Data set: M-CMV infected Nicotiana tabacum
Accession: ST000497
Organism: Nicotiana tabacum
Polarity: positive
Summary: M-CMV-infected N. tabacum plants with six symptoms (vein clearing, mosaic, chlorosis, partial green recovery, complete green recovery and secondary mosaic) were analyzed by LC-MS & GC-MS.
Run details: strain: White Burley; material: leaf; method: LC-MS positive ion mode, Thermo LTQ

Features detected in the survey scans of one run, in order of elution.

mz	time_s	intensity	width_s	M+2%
652.2	308	5.4e4	2	-
645.5	310	6.4e5	2	9
640.2	310	5.3e5	2	7
257.2	310	5.8e4	2	-
294.2	312	5.9e4	2	-
687.5	312	1.7e5	2	7
244.0	312	1.0e5	3	-
591.6	312	5.3e4	2	-
659.5	314	8.2e5	2	-
654.2	314	7.5e5	2	7
727.2	314	5.5e4	3	-
324.5	315	8.5e6	2	3
346.4	315	1.3e6	2	3
323.4	315	1.2e6	3	-
647.3	315	6.9e5	2	8
345.4	315	2.3e5	3	-
670.5	315	1.6e5	2	-
646.4	315	1.3e5	2	-
645.5	315	8.5e4	1	-
683.2	315	8.4e4	3	22
376.4	315	6.3e4	2	-
323.7	315	1.1e6	2	-
661.4	315	1.2e5	3	17
683.4	315	7.6e4	2	25
296.2	315	1.4e5	2	-
235.2	316	1.2e5	2	-
340.3	316	1.6e5	2	-
701.5	316	1.5e5	2	10
671.5	316	1.4e5	2	16
289.3	316	8.3e4	2	-
696.4	316	7.7e4	3	-
666.2	316	7.5e4	1	23
249.3	316	9.7e4	2	-
338.5	317	9.3e5	4	-
360.4	317	5.2e5	3	4
675.5	317	2.3e5	3	13
697.1	317	1.9e5	2	-
355.2	317	5.6e4	3	-
365.3	318	1.6e5	2	12
675.0	318	6.4e4	3	-
